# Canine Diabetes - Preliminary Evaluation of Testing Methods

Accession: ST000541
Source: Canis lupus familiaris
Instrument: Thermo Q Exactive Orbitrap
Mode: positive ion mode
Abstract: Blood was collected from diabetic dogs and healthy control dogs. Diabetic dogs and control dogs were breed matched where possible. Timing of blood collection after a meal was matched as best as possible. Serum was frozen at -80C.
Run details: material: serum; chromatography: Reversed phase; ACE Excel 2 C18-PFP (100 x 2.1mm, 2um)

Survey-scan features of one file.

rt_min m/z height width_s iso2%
13.65 92.503 2.0e5 5 -
13.65 429.372 9.8e4 7 -
13.65 90.008 8.8e4 14 -
13.67 110.989 2.2e5 16 -
13.67 111.053 1.9e5 9 -
13.67 240.231 1.2e5 15 -
13.67 111.986 8.5e4 17 -
13.68 89.008 5.3e5 9 -
13.68 170.096 1.9e5 3 -
13.68 322.271 9.3e4 4 -
13.69 281.247 6.4e5 3 -
13.69 195.993 5.9e5 164 -
13.69 85.076 4.5e5 5 -
13.69 299.257 4.4e5 3 -
13.69 572.370 8.7e4 3 -
13.71 211.205 9.2e4 9 -
13.73 280.654 6.1e5 4 -
13.73 288.640 4.8e5 4 -
13.73 104.107 3.5e5 6 -
13.73 311.151 2.3e5 4 -
13.73 288.142 2.0e5 5 -
13.75 310.153 5.4e5 4 -
13.75 290.638 4.6e5 4 -
13.77 279.101 3.7e5 4 -
13.79 92.503 2.2e5 12 -
13.79 251.069 1.6e5 3 -
13.79 482.360 1.5e5 5 -
13.79 316.320 1.4e5 4 -
13.79 267.195 9.2e4 3 -
13.79 137.037 8.1e4 49 -
13.82 204.138 4.7e5 4 -
13.82 572.370 3.0e5 4 -
13.82 153.993 8.5e4 175 -
13.84 81.520 9.8e5 10 -
13.84 125.529 1.4e5 113 -
13.84 91.027 9.8e4 4 -
13.85 89.507 1.0e6 8 -
13.85 89.008 5.5e5 9 -
13.85 111.987 9.4e4 7 -
13.88 445.255 2.8e5 3 -
13.88 429.372 1.4e5 41 -
13.88 405.262 1.1e5 5 -
13.89 85.076 6.7e5 4 -
13.89 411.093 4.3e5 4 21
13.89 389.111 3.3e5 4 -
13.89 91.008 2.6e5 29 -
13.89 371.100 1.2e5 4 -
13.91 209.153 4.6e5 4 -
13.92 303.231 7.5e5 3 -
13.93 92.006 8.4e4 13 -
13.95 91.008 2.8e5 3 -
13.95 508.375 1.7e5 4 -
13.95 322.294 1.1e5 5 -
13.95 327.250 1.1e5 6 -
13.96 103.086 2.0e5 4 -
13.96 702.212 8.5e4 21 -
13.97 89.008 5.6e5 4 -
13.97 225.221 9.1e4 13 -
13.98 128.118 1.5e5 6 -
13.98 140.082 9.6e4 8 -
13.98 98.515 8.9e4 47 -
13.98 325.142 8.7e4 3 -
13.99 91.008 2.9e5 5 -
13.99 92.503 2.5e5 8 -
13.99 548.370 1.5e5 4 -
13.99 430.378 9.6e4 49 -
14.00 181.988 3.8e5 232 -
14.00 316.320 1.2e5 5 -
14.02 89.507 9.6e5 9 -
14.02 110.989 2.5e5 20 -
14.02 111.985 9.7e4 15 -
14.03 81.520 8.6e5 7 -
14.03 410.347 1.5e5 3 -
14.03 70.991 1.4e5 16 -
14.05 114.516 1.1e5 107 -
14.09 510.355 5.6e5 5 -
14.10 91.502 1.4e5 62 -
14.11 249.184 6.4e5 3 -
14.11 366.321 4.3e5 4 -
14.11 371.276 1.8e5 3 -
14.11 349.294 1.8e5 3 -
14.11 283.224 1.3e5 5 -
14.11 283.262 1.2e5 4 -
14.11 92.006 1.1e5 11 -
14.11 112.049 1.0e5 23 -
14.15 363.219 2.9e5 3 -
14.16 101.509 1.3e5 83 -
14.18 322.294 5.2e5 4 -
14.18 327.250 3.7e5 4 -
14.18 203.106 3.5e5 4 -
14.18 305.268 3.0e5 4 -
14.18 322.237 2.9e5 4 -
14.18 161.096 1.6e5 4 -
14.18 158.986 1.5e5 273 -
14.18 308.221 1.4e5 4 -
14.18 300.289 1.4e5 5 -
14.18 208.079 1.1e5 2 -
14.18 255.231 1.0e5 4 -
14.19 196.493 1.0e5 80 -
14.19 92.006 8.6e4 5 -
14.20 213.184 1.8e5 5 -
14.22 372.310 8.5e4 4 -
14.23 228.268 1.8e5 5 -
14.23 70.991 1.6e5 15 -
14.24 283.262 1.6e5 4 -
14.24 282.910 1.0e5 108 -
14.24 92.006 8.8e4 4 -
14.26 297.242 9.3e4 4 -
14.27 482.323 1.3e5 4 -
14.27 163.075 8.9e4 3 -
14.27 365.135 8.4e4 3 -
14.28 233.189 1.0e6 3 -
14.28 218.153 1.0e6 3 -
14.28 89.008 6.0e5 7 -
14.28 251.200 4.3e5 3 -
14.28 283.224 2.9e5 3 -
14.28 261.242 2.1e5 3 -
14.28 139.075 1.2e5 4 -
14.28 502.373 9.7e4 10 -
14.29 81.520 6.1e5 3 -
14.29 219.174 4.6e5 3 -
14.29 91.008 2.8e5 16 -
14.31 342.277 1.6e5 47 -
14.31 112.048 1.3e5 8 -
14.32 269.247 2.5e5 3 -
14.32 701.557 2.2e5 60 -
14.32 92.006 1.1e5 19 -
14.32 291.229 8.5e4 3 -
14.33 81.520 5.9e5 3 -
14.33 156.990 3.4e5 294 -
14.33 283.262 2.4e5 3 -
14.33 406.747 8.1e4 55 -
14.35 91.008 3.0e5 3 -
14.35 111.051 2.7e5 41 -
14.35 100.014 1.6e5 106 -
14.36 89.507 8.2e5 9 -
14.36 458.347 1.6e5 10 -
14.38 81.520 5.1e5 5 -
14.40 328.320 2.0e5 3 -
14.40 310.309 1.7e5 3 -
14.40 350.302 1.3e5 3 -
14.40 111.986 1.0e5 27 -
14.41 89.008 5.9e5 8 -
14.42 111.053 2.4e5 6 -
14.42 414.320 2.3e5 10 -
14.42 419.276 1.3e5 5 -
14.42 241.216 8.1e4 35 -
14.44 283.262 4.4e5 3 -
14.44 311.161 2.3e5 6 -
14.45 227.200 1.6e5 6 -
14.45 546.352 1.1e5 5 -
14.46 312.160 9.7e4 5 -
14.46 614.483 9.3e4 7 -
14.48 81.520 4.9e5 5 -
14.48 398.324 1.4e5 5 -
14.49 92.503 2.7e5 38 -
14.49 370.294 2.6e5 5 -
14.49 375.250 2.0e5 5 -
14.49 70.991 1.8e5 18 -
14.49 351.282 1.3e5 39 -
14.49 512.415 1.0e5 3 -
14.49 227.127 8.9e4 5 -
14.50 91.008 2.7e5 10 -
14.50 110.989 2.7e5 29 -
14.52 277.179 8.2e5 3 -
14.52 262.143 3.2e5 3 -
14.52 328.320 1.9e5 3 -
14.52 310.309 1.7e5 4 -
14.52 350.302 1.3e5 4 -
14.53 89.008 5.7e5 8 -
14.53 570.457 1.3e5 10 -
14.56 221.153 1.3e5 3 -
14.56 343.284 1.3e5 104 -
14.57 283.262 3.9e5 3 -
14.57 468.389 1.4e5 4 -
14.58 163.075 7.0e5 7 -
14.58 365.135 5.7e5 7 -
14.58 343.153 4.4e5 7 -
14.58 111.051 2.6e5 12 -
14.58 360.179 2.2e5 7 -
14.59 91.008 2.9e5 12 -
14.59 526.430 2.7e5 6 -
14.59 403.247 1.7e5 8 -
14.59 443.240 1.1e5 11 -
14.62 310.162 3.4e5 6 -
14.62 646.278 9.9e4 6 -
14.62 281.662 9.0e4 6 -
14.64 331.674 1.0e6 5 -
14.64 312.159 4.9e5 6 -
14.64 104.107 4.5e5 5 -
14.64 332.672 4.0e5 5 -
14.64 320.167 2.8e5 5 -
14.64 424.363 2.7e5 4 -
14.64 309.663 2.2e5 6 -
14.64 552.329 1.8e5 4 -
14.64 302.175 1.8e5 5 -
14.64 321.165 1.3e5 5 -
14.64 93.503 8.7e4 74 -
14.65 92.006 9.8e4 8 -
14.66 89.008 5.2e5 11 -
14.69 482.404 5.9e5 7 -
14.69 487.360 9.7e4 12 -
14.70 89.506 6.0e5 2 -
14.70 313.142 3.8e5 3 -
14.70 297.240 1.7e5 4 -
14.70 275.257 1.7e5 3 -
14.71 205.085 9.3e5 4 -
14.71 229.582 4.2e5 4 -
14.71 81.520 3.5e5 6 -
14.71 209.069 3.1e5 4 -
14.71 230.580 1.7e5 3 -
14.71 301.140 1.3e5 4 -
14.71 299.257 1.1e5 13 -
14.71 190.049 1.0e5 4 -
14.73 89.507 6.5e5 26 -
14.73 380.336 4.5e5 4 -
14.73 228.232 2.4e5 6 -
14.73 385.291 2.1e5 3 -
14.73 363.310 1.7e5 3 -
14.73 550.385 1.7e5 5 -
14.75 443.333 2.9e5 10 -
14.75 111.049 2.2e5 6 -
14.75 421.351 1.4e5 7 -
14.75 356.285 8.2e4 9 -
14.77 438.378 9.2e5 8 5
14.79 256.299 3.5e5 14 -
14.79 110.990 2.8e5 15 -
14.79 111.987 1.0e5 15 -
14.81 463.130 5.7e5 4 30
14.81 336.310 5.5e5 4 -
14.81 445.119 5.5e5 4 25
14.81 480.156 4.7e5 4 35
14.81 103.086 4.4e5 8 -
14.81 341.265 3.8e5 3 -
14.81 485.112 3.4e5 4 30
14.81 81.520 3.2e5 5 -
14.81 319.283 3.2e5 3 -
14.81 190.071 1.7e5 4 -
14.81 223.063 1.6e5 4 -
14.81 297.082 1.3e5 4 -
14.81 371.100 1.2e5 4 -
14.81 149.045 9.0e4 4 -
14.83 394.352 1.1e6 10 3
14.83 70.991 1.6e5 11 -
14.85 399.307 5.0e5 7 -
14.85 286.310 3.8e5 6 -
14.85 377.325 3.7e5 8 -
14.85 420.754 9.4e4 33 -
14.86 109.022 3.3e5 33 -
14.86 111.988 1.0e5 18 -
14.87 91.008 3.0e5 13 -
14.87 101.034 9.6e4 13 -
14.89 424.341 3.5e5 5 -
14.90 408.249 1.2e5 17 -
14.91 350.325 9.8e5 8 -
14.91 89.008 5.5e5 9 -
14.91 333.299 4.1e5 8 -
14.91 275.257 2.2e5 4 -
14.91 297.240 1.7e5 4 -
14.91 92.006 1.0e5 10 -
14.93 355.281 5.6e5 8 -
14.95 111.519 8.3e5 13 -
14.95 304.298 2.3e5 4 -
14.95 299.256 2.2e5 3 -
14.95 574.575 1.4e5 5 -
14.96 111.039 4.8e5 4 -
14.96 71.085 3.3e5 4 -
14.96 85.101 1.4e5 7 -
14.96 922.855 1.2e5 7 -
14.98 120.025 7.8e5 9 -
14.98 121.023 4.3e5 7 -
14.98 122.022 8.4e4 3 -
14.99 84.058 2.3e5 11 -
14.99 120.527 1.0e5 4 -
14.99 383.329 8.8e4 4 -
15.00 102.066 9.7e4 128 -
15.01 83.041 1.2e5 13 -
15.01 136.062 8.2e4 27 -
15.03 199.169 3.6e5 4 -
15.03 284.910 2.2e5 194 -
15.03 111.116 2.2e5 3 -
15.03 108.518 2.2e5 114 -
15.04 91.008 3.2e5 15 -
15.04 110.023 2.8e5 13 -
15.04 289.273 1.2e5 7 -
15.04 311.254 1.0e5 5 -
15.05 98.515 8.2e4 45 -
15.06 110.991 2.5e5 9 -
15.08 399.307 1.3e5 7 -
15.08 92.006 9.6e4 9 -
15.09 81.520 2.4e5 11 -
15.10 70.991 1.4e5 9 -
15.12 371.182 2.9e5 3 -
15.12 349.200 2.6e5 3 -
15.12 366.226 1.5e5 3 -
15.13 300.289 4.2e5 4 -
15.14 830.568 3.0e5 51 -
15.14 86.079 9.6e4 22 -
15.15 110.988 2.7e5 6 -
15.17 89.008 4.4e5 12 -
15.17 280.263 2.8e5 4 -
15.17 81.520 2.0e5 5 -
15.19 125.096 4.4e5 3 -
15.19 443.239 3.1e5 3 -
15.19 438.284 2.1e5 3 -
15.19 279.158 1.8e5 6 -
15.19 143.106 9.0e4 5 -
15.21 538.386 9.0e4 6 -
15.22 89.507 4.4e5 8 -
15.22 112.050 1.2e5 12 -
15.22 92.006 1.1e5 8 -
15.23 407.278 6.7e5 3 -
15.23 429.260 4.3e5 3 -
15.23 149.023 2.0e5 5 -
15.23 424.305 1.4e5 4 -
15.23 438.378 9.3e4 5 -
15.26 81.045 3.5e5 29 -
15.26 128.082 2.1e5 47 -
15.28 356.351 2.8e5 4 -
15.28 91.008 2.7e5 4 -
15.28 81.520 2.2e5 5 -
15.28 378.333 1.2e5 4 -
15.30 760.576 4.5e5 156 -
15.31 70.991 1.7e5 22 -
15.31 394.352 1.3e5 5 -
15.31 92.006 1.1e5 5 -
15.32 303.231 1.6e5 3 -
15.34 81.520 2.1e5 15 -
15.35 89.507 4.3e5 5 -
15.35 87.055 2.1e5 39 -
15.36 356.351 2.5e5 4 -
15.36 338.340 2.0e5 4 -
15.36 378.333 9.8e4 4 -
15.36 794.565 8.3e4 49 -
15.37 787.602 5.9e5 156 -
15.37 110.023 2.7e5 106 -
15.37 407.747 2.6e5 115 -
15.37 408.746 1.2e5 56 -
15.37 111.142 8.2e4 5 -
15.40 87.092 1.5e5 18 -
15.41 92.503 3.1e5 46 -
15.41 350.326 1.9e5 5 -
15.41 111.986 1.2e5 19 -
15.41 333.299 9.2e4 5 -
15.41 355.281 8.5e4 5 -
15.42 813.616 1.8e5 147 -
15.44 128.118 5.3e5 17 -
15.44 108.068 1.5e5 8 -
15.44 92.006 1.1e5 11 -
15.44 174.090 9.3e4 12 -
15.45 279.231 3.4e5 3 -
15.45 335.151 3.1e5 4 -
15.45 337.146 1.1e5 3 -
15.47 279.158 1.9e5 5 -
15.48 429.260 1.6e5 5 -
15.48 149.023 1.6e5 5 -
15.48 407.278 1.5e5 5 -
15.50 419.747 1.4e5 58 -
15.51 92.503 2.7e5 8 -
15.51 114.518 8.4e4 6 -
15.53 89.008 4.1e5 5 -
15.53 111.053 2.1e5 5 -
15.54 99.092 8.5e4 5 -
15.55 761.582 1.4e5 147 -
15.55 256.299 8.8e4 6 -
15.55 159.066 8.4e4 9 -
15.57 435.231 1.1e6 92 5
15.57 89.507 3.9e5 31 -
15.57 91.008 3.6e5 25 -
15.57 86.079 1.2e5 16 -
15.59 311.294 1.1e5 3 -
15.60 111.985 1.0e5 7 -
15.62 421.763 1.0e5 58 -
15.63 452.239 2.4e5 66 -
15.64 110.989 3.1e5 29 -
15.66 554.175 1.0e6 5 34
15.66 519.138 1.8e5 5 -
15.66 560.131 1.2e5 3 -
15.66 537.148 1.0e5 4 -
15.66 223.062 1.0e5 5 -
15.67 89.008 3.9e5 5 -
15.67 371.100 3.5e5 5 20
15.67 559.130 1.9e5 5 -
15.67 520.139 1.1e5 4 -
15.68 70.991 1.7e5 11 -
15.68 81.520 1.5e5 5 -
15.68 121.051 1.4e5 104 -
15.68 92.006 1.1e5 12 -
15.69 110.071 9.9e5 47 -
15.69 113.071 6.5e5 13 -
15.69 112.050 1.3e5 15 -
15.69 150.077 9.2e4 8 -
15.71 110.990 3.3e5 9 -
15.71 420.753 1.2e5 47 -
15.72 235.205 8.3e4 5 -
15.73 329.247 1.8e5 4 -
15.77 270.278 1.9e5 4 -
15.77 91.005 1.4e5 23 -
15.77 111.986 1.3e5 39 -
15.77 442.407 8.8e4 69 -
